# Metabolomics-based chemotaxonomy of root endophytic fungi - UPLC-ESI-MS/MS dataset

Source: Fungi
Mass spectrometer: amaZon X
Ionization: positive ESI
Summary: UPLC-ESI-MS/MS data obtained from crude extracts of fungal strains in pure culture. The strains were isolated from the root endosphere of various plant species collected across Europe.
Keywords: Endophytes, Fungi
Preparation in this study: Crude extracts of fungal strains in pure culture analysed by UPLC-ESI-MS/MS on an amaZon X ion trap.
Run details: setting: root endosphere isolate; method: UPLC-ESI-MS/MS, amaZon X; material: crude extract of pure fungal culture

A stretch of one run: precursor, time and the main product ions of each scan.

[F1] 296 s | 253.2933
<mz_array>125.032 154.038 155.010 156.990 165.075 166.958 169.031 191.076 193.048 197.010 207.062 233.074 235.042 236.119</mz_array>
<intensity_array>0.288 0.030 0.039 0.031 0.038 0.028 0.785 0.039 0.048 0.064 0.103 0.128 1.000 0.032</intensity_array>

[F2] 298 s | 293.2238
<mz_array>190.965 192.894 204.985 206.967 221.015 243.967 246.029 246.976 249.059 251.011 273.046 274.021 275.047 276.009</mz_array>
<intensity_array>1.000 0.095 0.095 0.094 0.230 0.060 0.058 0.074 0.077 0.056 0.238 0.122 0.979 0.055</intensity_array>

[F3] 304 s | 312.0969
<mz_array>133.059 137.077 143.004 145.037 161.989 162.953 164.994 177.001 188.003 218.027 268.033 287.832 293.128 294.014</mz_array>
<intensity_array>0.098 0.107 0.151 0.926 0.155 0.136 0.300 1.000 0.325 0.227 0.159 0.095 0.185 0.134</intensity_array>

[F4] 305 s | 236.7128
<mz_array>125.005 131.111 149.016 154.990 159.070 167.025 169.039 177.042 191.071 193.041 205.086 209.034 217.071 219.078</mz_array>
<intensity_array>1.000 0.142 0.183 0.151 0.144 0.136 0.410 0.878 0.233 0.369 0.134 0.129 0.356 0.396</intensity_array>

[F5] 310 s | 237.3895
<mz_array>125.019 131.122 153.035 155.019 163.070 165.001 167.029 169.019 179.047 191.080 193.072 205.070 209.087 219.019</mz_array>
<intensity_array>0.913 0.061 0.066 0.054 0.050 0.060 1.000 0.133 0.190 0.221 0.140 0.074 0.154 0.319</intensity_array>

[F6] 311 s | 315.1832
<mz_array>125.037 141.031 155.000 157.029 169.005 185.045 199.059 207.045 217.131 234.968 236.023 252.996 271.053 297.118</mz_array>
<intensity_array>0.233 0.127 0.577 0.102 1.000 0.108 0.118 0.123 0.115 0.146 0.121 0.524 0.689 0.173</intensity_array>

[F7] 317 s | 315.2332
<mz_array>125.030 141.079 154.989 157.022 166.985 169.021 183.025 207.052 235.086 253.103 271.064 296.075 297.044 298.121</mz_array>
<intensity_array>0.200 0.137 0.597 0.202 0.095 1.000 0.130 0.148 0.179 0.301 0.811 0.129 0.393 0.230</intensity_array>

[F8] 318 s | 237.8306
<mz_array>124.989 153.051 155.086 163.074 167.064 168.066 169.054 177.067 190.949 191.146 193.089 209.119 219.011 219.999</mz_array>
<intensity_array>0.090 0.032 0.014 0.015 0.140 0.013 0.017 0.027 0.056 0.015 0.024 0.021 1.000 0.141</intensity_array>

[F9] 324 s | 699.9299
<mz_array>445.132 466.075 573.034 599.073 652.069 653.174 657.492 662.067 662.723 679.895 680.156 680.729 681.096 681.855</mz_array>
<intensity_array>0.210 0.393 0.247 0.329 0.229 0.291 0.199 0.236 0.171 0.900 0.272 0.362 0.292 1.000</intensity_array>

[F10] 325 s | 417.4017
<mz_array>167.046 224.831 233.048 255.040 257.049 354.084 355.041 372.087 387.107 388.112 398.085 399.093 400.112 401.142</mz_array>
<intensity_array>0.498 0.417 0.415 0.268 0.138 0.328 0.136 0.256 1.000 0.370 0.295 0.304 0.169 0.138</intensity_array>

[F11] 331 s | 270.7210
<mz_array>125.003 157.040 183.005 185.028 191.093 196.990 199.028 207.065 209.049 223.072 233.127 235.081 251.044 253.043</mz_array>
<intensity_array>0.305 0.157 0.033 0.074 0.035 0.042 0.036 0.059 0.030 0.039 0.059 0.459 0.257 1.000</intensity_array>

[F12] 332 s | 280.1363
<mz_array>120.045 136.042 139.041 148.120 153.051 153.946 162.061 178.032 180.012 182.026 224.991 252.100 260.063 263.115</mz_array>
<intensity_array>0.056 0.043 0.033 0.046 0.140 0.030 0.032 0.026 1.000 0.118 0.026 0.057 0.027 0.033</intensity_array>

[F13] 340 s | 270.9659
<mz_array>125.038 156.964 191.148 195.046 197.013 205.161 213.132 214.997 225.095 233.098 234.976 251.094 252.172 253.102</mz_array>
<intensity_array>0.170 0.092 0.134 0.047 0.263 0.082 0.204 0.054 0.050 0.419 0.143 1.000 0.169 0.315</intensity_array>

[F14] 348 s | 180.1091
<mz_array>120.066 147.928 149.023 153.033 159.913 160.936</mz_array>
<intensity_array>0.313 0.131 0.096 0.400 1.000 0.125</intensity_array>

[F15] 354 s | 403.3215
<mz_array>155.067 169.044 180.996 198.986 253.092 254.093 271.097 272.074 289.092 290.109 384.442 385.105 386.158</mz_array>
<intensity_array>0.011 0.074 0.015 0.020 0.068 0.023 0.269 0.032 1.000 0.111 0.011 0.228 0.035</intensity_array>

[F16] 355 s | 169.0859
<mz_array>119.022 121.146 126.928 131.110 139.062 140.167 148.944 149.197 151.062</mz_array>
<intensity_array>0.948 0.289 0.281 0.143 1.000 0.844 0.276 0.498 0.013</intensity_array>

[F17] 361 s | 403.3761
<mz_array>155.017 169.014 253.086 271.080 272.076 273.063 289.054 290.098 385.133 385.651 386.122 387.173</mz_array>
<intensity_array>0.017 0.059 0.081 0.571 0.101 0.015 0.112 0.013 1.000 0.016 0.163 0.016</intensity_array>

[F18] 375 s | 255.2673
<mz_array>125.000 133.099 137.045 141.065 155.013 157.033 161.078 165.122 169.031 191.081 193.083 209.113 219.049 237.071</mz_array>
<intensity_array>0.595 0.121 0.117 0.310 0.183 0.358 0.096 0.150 0.452 0.135 0.559 0.104 0.156 1.000</intensity_array>

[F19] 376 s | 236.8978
<mz_array>125.020 126.999 141.022 145.069 155.062 169.029 177.058 178.992 181.039 191.078 193.006 195.058 209.102 219.064</mz_array>
<intensity_array>1.000 0.069 0.078 0.035 0.062 0.243 0.064 0.046 0.035 0.273 0.490 0.137 0.037 0.340</intensity_array>

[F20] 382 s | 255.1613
<mz_array>125.042 127.055 133.086 137.045 141.049 155.012 157.024 161.104 165.057 169.016 191.078 193.069 235.062 237.060</mz_array>
<intensity_array>0.596 0.145 0.156 0.141 0.142 0.122 0.164 0.120 0.214 0.241 0.160 0.544 0.384 1.000</intensity_array>

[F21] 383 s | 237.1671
<mz_array>121.062 125.009 127.053 141.023 149.055 155.022 168.997 177.063 179.010 180.999 191.048 193.039 195.055 219.027</mz_array>
<intensity_array>0.046 1.000 0.060 0.079 0.047 0.107 0.196 0.085 0.052 0.037 0.232 0.488 0.215 0.349</intensity_array>

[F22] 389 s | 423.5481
<mz_array>206.961 273.013 291.071 291.997 293.053 309.050 311.085 321.052 322.110 360.042 381.141 405.109 406.096 407.203</mz_array>
<intensity_array>0.365 0.164 0.423 0.105 0.354 0.939 0.105 1.000 0.164 0.239 0.371 0.581 0.185 0.145</intensity_array>

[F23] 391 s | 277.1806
<mz_array>135.114 159.097 160.994 173.160 183.142 189.005 215.157 229.100 233.040 239.122 257.109 259.085 260.071 264.900</mz_array>
<intensity_array>0.309 0.246 0.326 0.243 0.278 0.277 0.257 0.286 0.316 0.537 1.000 0.479 0.234 0.261</intensity_array>

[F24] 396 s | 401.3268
<mz_array>185.025 185.964 251.032 269.036 269.981 286.190 287.072 288.047 365.112 383.109 384.131</mz_array>
<intensity_array>0.127 0.022 0.041 0.165 0.029 0.016 1.000 0.135 0.013 0.107 0.035</intensity_array>

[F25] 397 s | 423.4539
<mz_array>204.955 206.989 273.052 275.002 291.026 292.016 293.145 309.008 310.059 321.036 321.203 350.997 352.040 405.095</mz_array>
<intensity_array>0.086 0.124 0.262 0.066 0.424 0.059 0.045 1.000 0.141 0.064 0.035 0.083 0.033 0.120</intensity_array>

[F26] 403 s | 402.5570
<mz_array>181.032 221.066 235.105 253.081 254.085 271.064 287.100 289.079 353.138 367.170 371.138 383.164 385.122 386.138</mz_array>
<intensity_array>0.028 0.039 0.068 0.837 0.098 0.117 0.045 0.487 0.033 0.064 0.148 0.078 1.000 0.156</intensity_array>

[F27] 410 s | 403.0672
<mz_array>251.086 253.080 254.055 269.070 271.087 287.039 289.065 365.048 367.178 371.144 383.119 384.159 385.120 386.132</mz_array>
<intensity_array>0.069 0.672 0.105 0.084 0.156 0.419 0.380 0.135 0.062 0.121 0.434 0.092 1.000 0.173</intensity_array>

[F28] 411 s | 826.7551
<mz_array>381.233 405.133 423.161 424.160 425.144 426.155</mz_array>
<intensity_array>0.026 0.013 1.000 0.531 0.983 0.123</intensity_array>

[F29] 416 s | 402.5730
<mz_array>235.093 251.031 253.081 254.066 269.033 271.032 287.070 288.070 289.059 371.119 383.133 384.141 385.125 386.154</mz_array>
<intensity_array>0.069 0.060 0.698 0.072 0.063 0.086 0.397 0.054 0.369 0.092 0.491 0.116 1.000 0.114</intensity_array>

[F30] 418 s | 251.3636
<mz_array>122.053 124.994 139.061 178.055 181.058 189.050 194.950 209.037 220.043 222.131 223.029 231.151 232.071 233.081</mz_array>
<intensity_array>0.366 0.791 0.355 0.344 0.328 0.366 1.000 0.715 0.308 0.375 0.473 0.625 0.872 0.897</intensity_array>

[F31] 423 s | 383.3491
<mz_array>125.026 157.090 185.017 194.997 196.996 205.099 207.051 223.059 233.033 251.036 252.078 269.036 270.009 365.151</mz_array>
<intensity_array>0.075 0.070 0.096 0.064 0.282 0.060 0.068 0.210 0.055 0.722 0.109 1.000 0.104 0.070</intensity_array>

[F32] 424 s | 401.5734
<mz_array>197.051 251.025 252.025 253.075 269.065 270.086 287.038 288.127 365.066 382.337 383.091 384.085 385.108</mz_array>
<intensity_array>0.017 0.117 0.015 0.021 0.140 0.033 0.091 0.010 0.033 0.015 1.000 0.151 0.028</intensity_array>

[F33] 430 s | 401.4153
<mz_array>185.019 197.014 251.022 252.035 269.060 270.027 287.047 288.045 365.069 383.118 384.109 385.124</mz_array>
<intensity_array>0.029 0.021 0.100 0.023 0.092 0.019 0.086 0.016 0.015 1.000 0.164 0.019</intensity_array>

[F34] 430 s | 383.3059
<mz_array>125.009 157.038 181.038 185.010 195.027 197.042 205.013 223.028 233.027 251.057 252.041 269.042 270.033 365.060</mz_array>
<intensity_array>0.129 0.049 0.044 0.128 0.137 0.264 0.060 0.197 0.100 0.806 0.127 1.000 0.121 0.039</intensity_array>

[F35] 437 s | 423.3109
<mz_array>204.926 206.984 273.069 275.052 276.078 291.068 292.059 293.054 294.054 309.034 309.983 351.074 405.120 406.107</mz_array>
<intensity_array>0.049 0.045 0.280 0.500 0.080 0.276 0.041 1.000 0.162 0.170 0.042 0.101 0.578 0.124</intensity_array>

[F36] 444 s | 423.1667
<mz_array>206.974 273.023 274.020 275.041 275.997 291.038 293.058 294.079 309.048 351.078 383.148 385.082 405.148 406.134</mz_array>
<intensity_array>0.045 0.187 0.051 0.438 0.057 0.269 1.000 0.096 0.159 0.139 0.066 0.030 0.426 0.100</intensity_array>

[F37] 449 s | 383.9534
<mz_array>125.070 155.002 169.038 195.062 196.983 223.075 235.055 251.016 252.047 253.078 269.038 270.060 271.062 365.078</mz_array>
<intensity_array>0.105 0.078 0.145 0.063 0.096 0.126 0.245 0.659 0.115 0.264 1.000 0.128 0.294 0.062</intensity_array>

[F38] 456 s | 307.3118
<mz_array>109.047 137.073 151.079 173.106 175.056 179.080 191.086 192.069 193.109 205.062 243.231 271.133 289.138 290.111</mz_array>
<intensity_array>0.050 0.159 0.094 0.156 0.106 0.076 0.386 0.050 0.177 0.114 0.068 0.371 1.000 0.177</intensity_array>

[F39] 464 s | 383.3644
<mz_array>125.054 177.069 181.046 185.028 194.996 197.007 198.982 205.056 223.055 233.026 251.059 252.031 269.043 269.973</mz_array>
<intensity_array>0.121 0.040 0.052 0.114 0.098 0.248 0.043 0.046 0.173 0.113 0.646 0.082 1.000 0.134</intensity_array>

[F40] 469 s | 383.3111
<mz_array>125.038 177.061 181.077 185.016 195.138 197.009 198.982 205.060 223.080 233.038 251.042 252.043 269.029 270.065</mz_array>
<intensity_array>0.176 0.079 0.036 0.064 0.061 0.260 0.032 0.039 0.174 0.064 0.737 0.089 1.000 0.101</intensity_array>

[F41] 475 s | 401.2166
<mz_array>196.997 233.050 251.065 252.118 269.075 270.048 287.075 365.133 382.456 383.120 384.082 385.135</mz_array>
<intensity_array>0.019 0.011 0.115 0.021 0.131 0.029 0.060 0.026 0.025 1.000 0.174 0.011</intensity_array>

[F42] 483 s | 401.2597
<mz_array>197.001 223.068 251.058 252.106 269.052 270.049 287.057 365.143 382.178 382.419 383.098 384.094</mz_array>
<intensity_array>0.014 0.018 0.123 0.028 0.123 0.017 0.040 0.018 0.010 0.022 1.000 0.168</intensity_array>

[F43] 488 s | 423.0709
<mz_array>207.064 273.026 274.074 275.020 275.979 291.057 291.997 293.036 294.075 309.055 351.036 383.115 405.120 406.060</mz_array>
<intensity_array>0.054 0.280 0.049 0.460 0.079 0.311 0.050 1.000 0.129 0.177 0.157 0.057 0.549 0.066</intensity_array>

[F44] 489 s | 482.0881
<mz_array>367.976 385.936 386.682 387.022 387.734 388.219 388.460 388.825 389.240 408.932 424.230 424.845 453.218 462.218</mz_array>
<intensity_array>0.476 0.563 0.892 0.889 0.442 0.831 0.321 1.000 0.266 0.268 0.343 0.638 0.208 0.210</intensity_array>

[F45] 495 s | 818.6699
<mz_array>323.976 336.028 338.003 409.034 437.050 454.065 522.064 618.865 631.048 632.045 633.031 703.024 704.049 705.087</mz_array>
<intensity_array>0.500 0.149 0.741 0.157 0.157 0.377 0.490 0.253 0.993 0.698 0.204 0.136 1.000 0.126</intensity_array>

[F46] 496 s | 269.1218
<mz_array>125.036 127.022 154.897 156.985 166.889 178.968 181.131 182.993 184.987 196.996 199.014 223.131 232.981 251.052</mz_array>
<intensity_array>0.349 0.049 0.071 0.134 0.075 0.089 0.056 0.109 0.275 0.282 0.195 0.106 0.151 1.000</intensity_array>

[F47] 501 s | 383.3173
<mz_array>125.008 177.056 181.075 185.021 195.026 197.017 205.022 223.074 233.030 251.060 252.069 269.043 270.001 365.093</mz_array>
<intensity_array>0.121 0.063 0.037 0.106 0.073 0.247 0.051 0.153 0.090 0.661 0.084 1.000 0.124 0.030</intensity_array>

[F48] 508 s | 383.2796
<mz_array>125.022 177.126 180.973 185.002 195.077 197.022 199.018 223.092 233.032 251.069 252.077 269.041 270.069 365.177</mz_array>
<intensity_array>0.183 0.071 0.057 0.117 0.085 0.216 0.052 0.162 0.059 0.733 0.099 1.000 0.127 0.051</intensity_array>

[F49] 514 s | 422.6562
<mz_array>257.087 259.041 273.030 275.046 289.058 290.043 291.023 292.999 307.122 321.126 335.209 386.410 405.183 406.076</mz_array>
<intensity_array>0.023 0.027 0.028 0.026 1.000 0.169 0.061 0.085 0.047 0.026 0.022 0.026 0.163 0.024</intensity_array>

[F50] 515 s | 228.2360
<mz_array>109.084 143.053 147.022 156.022 168.020 171.053 183.033 184.041 187.037 191.053 199.084 208.959 211.022 226.024</mz_array>
<intensity_array>0.128 0.173 0.095 0.136 0.151 0.104 1.000 0.642 0.079 0.076 0.103 0.721 0.482 0.299</intensity_array>

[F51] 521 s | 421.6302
<mz_array>272.983 275.077 289.077 289.987 291.047 293.074 307.117 309.110 330.149 344.032 351.051 386.353 403.171 405.116</mz_array>
<intensity_array>0.232 0.367 1.000 0.152 0.351 0.622 0.161 0.161 0.192 0.182 0.193 0.250 0.296 0.372</intensity_array>

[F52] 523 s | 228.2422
<mz_array>145.193 151.084 156.929 165.060 170.144 183.024 183.993 191.209 195.121 199.180 200.897 208.054 209.144 218.112</mz_array>
<intensity_array>0.075 0.072 0.062 0.078 0.073 1.000 0.088 0.058 0.068 0.068 0.053 0.098 0.258 0.141</intensity_array>

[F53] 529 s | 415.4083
<mz_array>115.098 119.096 120.088 126.956 133.072 247.050 258.995 277.077 278.054 279.072 295.061 295.956 397.159 398.240</mz_array>
<intensity_array>0.029 1.000 0.084 0.099 0.121 0.108 0.031 0.084 0.037 0.035 0.275 0.030 0.152 0.057</intensity_array>

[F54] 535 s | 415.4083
<mz_array>117.090 119.105 120.091 127.056 133.029 145.017 151.037 246.978 259.070 277.090 279.106 295.057 397.137 398.195</mz_array>
<intensity_array>0.039 1.000 0.060 0.071 0.161 0.051 0.044 0.081 0.038 0.138 0.073 0.428 0.179 0.048</intensity_array>

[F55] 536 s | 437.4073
<mz_array>265.145 267.149 268.175 283.141 284.144 285.144 303.051 375.245 377.215 401.263 418.229 419.264 420.176 421.165</mz_array>
<intensity_array>0.276 0.943 0.145 0.211 0.429 0.142 1.000 0.107 0.114 0.122 0.136 0.377 0.147 0.154</intensity_array>

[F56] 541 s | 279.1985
<mz_array>121.108 127.131 135.091 147.183 149.108 153.124 161.098 163.158 175.133 217.158 241.184 243.194 259.165 261.177</mz_array>
<intensity_array>0.353 0.654 0.529 0.304 0.457 0.337 0.287 0.468 0.292 0.303 0.385 0.565 1.000 0.823</intensity_array>

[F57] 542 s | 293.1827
<mz_array>137.029 147.102 159.114 175.091 177.085 179.099 193.065 194.063 245.172 255.085 257.189 273.133 274.167 275.174</mz_array>
<intensity_array>0.064 0.063 0.044 0.222 0.136 0.067 1.000 0.068 0.176 0.052 0.054 0.637 0.100 0.221</intensity_array>

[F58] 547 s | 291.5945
<mz_array>137.034 149.069 161.123 171.086 175.085 177.098 179.079 193.068 193.944 195.164 245.160 255.149 273.153 274.108</mz_array>
<intensity_array>0.060 0.074 0.078 0.060 0.249 0.114 0.092 1.000 0.077 0.070 0.266 0.138 0.920 0.089</intensity_array>

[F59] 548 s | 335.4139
<mz_array>193.083 311.020 312.022 315.170 316.200 317.173 318.173 329.871 330.953 331.262 331.877 332.293 332.830 333.237</mz_array>
<intensity_array>0.165 0.280 0.056 1.000 0.257 0.120 0.038 0.032 0.112 0.072 0.059 0.065 0.102 0.047</intensity_array>

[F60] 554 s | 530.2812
<mz_array>445.028 463.961 467.140 469.072 477.022 480.052 483.096 484.039 487.200 497.059 498.118 507.838 512.126 513.144</mz_array>
<intensity_array>0.147 0.064 0.109 0.073 0.063 0.071 0.084 0.066 0.142 0.449 0.283 0.067 1.000 0.435</intensity_array>

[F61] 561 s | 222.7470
<mz_array>105.084 108.084 121.997 125.046 131.084 141.178 151.897 152.960 154.071 155.084 167.053 171.053 197.929 206.136</mz_array>
<intensity_array>0.475 0.504 0.156 0.922 0.297 0.462 0.912 0.634 0.532 0.145 1.000 0.439 0.542 0.046</intensity_array>

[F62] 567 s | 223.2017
<mz_array>119.114 121.986 129.147 132.990 153.073 161.054 163.053 176.959 178.089 178.983 185.991 192.116 203.159</mz_array>
<intensity_array>0.163 0.269 0.171 0.219 0.253 0.615 0.263 0.177 0.396 0.415 0.286 0.320 1.000</intensity_array>

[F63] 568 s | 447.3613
<mz_array>204.954 273.017 274.033 317.180 333.169 335.126 338.016 348.117 349.085 398.359 402.485 403.073 411.251 430.169</mz_array>
<intensity_array>0.168 1.000 0.092 0.108 0.087 0.077 0.085 0.245 0.151 0.104 0.090 0.217 0.069 0.168</intensity_array>

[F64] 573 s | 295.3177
<mz_array>109.093 135.109 137.037 149.117 165.030 167.132 175.120 177.117 217.209 231.168 241.137 259.211 277.205 278.136</mz_array>
<intensity_array>0.055 0.037 0.128 0.038 0.064 0.207 0.043 0.038 0.050 0.049 0.165 0.095 1.000 0.190</intensity_array>

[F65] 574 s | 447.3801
<mz_array>273.026 317.190 319.059 331.002 333.153 335.155 348.089 349.014 378.097 379.165 403.131 428.249 429.281 430.170</mz_array>
<intensity_array>0.699 0.526 0.164 0.128 0.264 0.402 0.312 0.256 0.553 0.143 0.161 0.238 0.581 1.000</intensity_array>

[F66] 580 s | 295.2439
<mz_array>109.081 121.125 137.054 149.140 163.166 165.051 167.153 217.162 231.158 241.132 259.184 275.197 277.215 278.228</mz_array>
<intensity_array>0.048 0.044 0.130 0.041 0.036 0.078 0.195 0.047 0.047 0.140 0.139 0.079 1.000 0.115</intensity_array>

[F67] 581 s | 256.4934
<mz_array>107.051 115.053 135.051 156.147 185.234 199.146 219.215 220.178 223.072 233.803 236.931 237.142 238.117 239.219</mz_array>
<intensity_array>0.098 0.319 0.203 0.410 0.761 0.152 0.854 0.273 0.149 0.219 1.000 0.435 0.481 0.260</intensity_array>

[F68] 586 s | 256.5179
<mz_array>145.077 157.009 175.116 201.134 209.174 213.018 219.165 223.025 225.085 233.914 237.206 237.956 238.930 240.024</mz_array>
<intensity_array>0.157 0.172 0.141 0.275 0.342 0.222 0.509 0.362 0.225 0.176 1.000 0.290 0.130 0.241</intensity_array>

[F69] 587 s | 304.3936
<mz_array>160.094 175.055 195.084 212.182 213.199 247.137 256.258 257.169 266.278 279.826 284.319 285.269 287.162 289.099</mz_array>
<intensity_array>0.046 0.032 0.029 1.000 0.069 0.048 0.038 0.038 0.040 0.065 0.818 0.366 0.109 0.046</intensity_array>

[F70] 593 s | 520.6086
<mz_array>184.054 185.026 291.118 315.198 333.054 335.110 356.397 365.103 375.181 389.144 501.172 502.295 503.256 504.212</mz_array>
<intensity_array>0.690 0.075 0.108 0.068 0.087 0.066 0.105 0.114 0.066 0.077 0.104 1.000 0.303 0.123</intensity_array>

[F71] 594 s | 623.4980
<mz_array>347.132 369.105 423.164 441.191 463.158 477.273 478.244 495.200 551.099 569.180 570.163 604.319 605.345 606.338</mz_array>
<intensity_array>0.134 0.409 1.000 0.170 0.173 0.523 0.136 0.531 0.533 0.745 0.160 0.142 0.184 0.162</intensity_array>

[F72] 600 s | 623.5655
<mz_array>192.917 262.987 299.122 348.119 349.135 419.199 468.186 469.156 477.261 551.189 604.355 605.219 606.333 621.390</mz_array>
<intensity_array>0.048 0.058 0.072 0.044 0.757 0.429 0.044 0.393 0.042 0.121 0.057 0.057 0.073 1.000</intensity_array>

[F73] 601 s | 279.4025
<mz_array>109.096 121.095 135.116 145.092 149.124 151.134 161.122 173.118 177.138 187.140 195.097 219.165 243.185 261.191</mz_array>
<intensity_array>0.184 0.186 0.165 0.175 0.214 0.154 0.180 0.251 0.165 0.262 0.164 0.253 1.000 0.971</intensity_array>

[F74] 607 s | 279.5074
<mz_array>123.126 135.096 137.150 151.140 159.086 161.155 163.059 173.065 177.149 180.000 209.143 223.134 243.155 261.154</mz_array>
<intensity_array>0.344 0.330 0.379 0.313 0.274 0.456 0.312 0.336 0.335 0.684 0.268 0.289 1.000 0.878</intensity_array>

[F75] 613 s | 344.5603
<mz_array>102.120 103.067 120.117 121.118 163.067 241.116 244.854 268.194 282.233 298.023 300.273 301.344 315.178 325.326</mz_array>
<intensity_array>0.394 0.038 1.000 0.051 0.062 0.034 0.097 0.029 0.102 0.041 0.764 0.067 0.033 0.033</intensity_array>

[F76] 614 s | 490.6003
<mz_array>248.084 256.103 292.041 298.199 316.117 376.164 436.293 437.246 454.286 455.282 456.299 472.290 473.285 474.274</mz_array>
<intensity_array>0.019 0.036 0.067 0.022 0.031 0.024 0.195 0.057 0.809 0.326 0.039 1.000 0.280 0.048</intensity_array>

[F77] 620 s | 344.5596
<mz_array>102.112 120.090 244.962 298.333 300.353 313.212 320.129 321.133 322.393 323.661 324.281 325.175 326.272 327.184</mz_array>
<intensity_array>0.543 0.810 0.475 0.200 1.000 0.286 0.523 0.207 0.171 0.127 0.207 0.190 0.268 0.172</intensity_array>

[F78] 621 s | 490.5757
<mz_array>292.161 298.083 359.151 360.114 381.204 436.263 437.174 454.277 455.263 456.314 471.250 472.267 473.268 474.204</mz_array>
<intensity_array>0.043 0.037 0.030 0.028 0.035 0.111 0.028 0.430 0.159 0.067 0.076 1.000 0.360 0.039</intensity_array>

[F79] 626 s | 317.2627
<mz_array>189.061 216.967 259.071 268.331 280.241 282.250 286.008 287.022 297.152 298.184 299.154 299.961 300.335 315.194</mz_array>
<intensity_array>0.294 0.263 0.307 1.000 0.260 0.240 0.284 0.302 0.260 0.483 0.211 0.269 0.316 0.308</intensity_array>

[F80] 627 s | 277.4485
<mz_array>119.083 121.112 135.130 147.126 149.157 161.135 163.179 165.150 171.080 175.136 179.144 231.164 241.134 259.178</mz_array>
<intensity_array>0.346 0.310 0.424 0.498 0.528 0.532 0.355 0.722 0.407 0.440 0.521 0.612 0.833 1.000</intensity_array>

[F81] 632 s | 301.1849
<mz_array>170.985 180.931 181.990 183.209 232.991 243.022 245.059 246.028 255.209 271.147 280.155 281.059 281.232 283.084</mz_array>
<intensity_array>0.118 0.054 0.047 0.072 0.039 0.048 1.000 0.168 0.038 0.047 0.092 0.403 0.042 0.074</intensity_array>

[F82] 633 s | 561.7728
<mz_array>283.176 333.279 405.337 417.281 420.398 431.384 433.362 435.288 445.400 449.361 525.437 526.487 543.485 544.458</mz_array>
<intensity_array>0.166 0.153 0.150 0.144 0.151 0.595 0.300 0.175 0.489 0.178 1.000 0.231 0.724 0.234</intensity_array>

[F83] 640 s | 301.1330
<mz_array>103.070 158.204 180.042 181.008 200.022 218.960 245.031 246.209 277.928 280.170 281.091 282.003 283.087 283.997</mz_array>
<intensity_array>0.064 0.071 0.127 0.114 0.156 0.077 0.255 0.065 0.117 0.066 1.000 0.134 0.095 0.093</intensity_array>

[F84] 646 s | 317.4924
<mz_array>125.049 204.146 216.953 248.745 256.960 260.803 272.031 284.085 289.026 297.288 298.327 299.051 299.910 300.196</mz_array>
<intensity_array>0.014 0.010 0.027 0.014 0.015 0.012 0.015 0.012 0.012 1.000 0.219 0.113 0.028 0.018</intensity_array>

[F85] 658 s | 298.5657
<mz_array>141.038 180.074 181.134 182.025 183.137 184.191 231.138 244.185 260.147 261.179 278.158 279.170 280.097 281.044</mz_array>
<intensity_array>0.075 0.150 0.060 0.039 1.000 0.113 0.071 0.057 0.039 0.096 0.410 0.850 0.479 0.054</intensity_array>

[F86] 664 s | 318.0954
<mz_array>159.022 199.051 205.928 213.178 217.022 217.950 236.209 259.211 263.803 273.303 296.272 298.302 300.139 316.178</mz_array>
<intensity_array>0.690 0.468 0.505 1.000 0.836 0.575 0.634 0.772 0.731 0.958 0.659 0.712 0.787 0.634</intensity_array>

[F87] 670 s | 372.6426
<mz_array>120.107 131.022 289.116 296.342 301.147 310.348 319.174 328.345 328.961 329.322 353.216 353.370 354.044 354.315</mz_array>
<intensity_array>0.753 0.053 0.131 0.143 0.057 0.086 0.148 1.000 0.058 0.163 0.369 0.155 0.059 0.069</intensity_array>

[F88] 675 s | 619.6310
<mz_array>239.038 265.066 455.298 499.407 500.325 501.420 515.310 539.315 540.350 585.360</mz_array>
<intensity_array>0.012 0.022 0.029 1.000 0.276 0.044 0.023 0.136 0.022 0.013</intensity_array>

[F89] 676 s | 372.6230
<mz_array>120.071 259.127 268.270 275.156 291.212 328.337 329.196 343.350 349.995 353.197 354.106 354.358 355.040 369.845</mz_array>
<intensity_array>1.000 0.143 0.107 0.136 0.124 0.490 0.103 0.117 0.111 0.389 0.189 0.211 0.222 0.137</intensity_array>

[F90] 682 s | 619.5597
<mz_array>239.089 265.130 455.333 486.366 499.362 500.348 501.349 515.256 539.325 540.259 582.290 585.331 600.270 601.263</mz_array>
<intensity_array>0.021 0.018 0.018 0.020 1.000 0.272 0.052 0.023 0.131 0.032 0.026 0.036 0.016 0.023</intensity_array>

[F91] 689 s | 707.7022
<mz_array>543.375 587.374 588.393 589.398 627.132 629.351 647.273 648.176 662.167 688.044 688.424 689.488 690.267 691.232</mz_array>
<intensity_array>0.037 1.000 0.292 0.040 0.024 0.086 0.026 0.038 0.027 0.023 0.031 0.041 0.028 0.023</intensity_array>
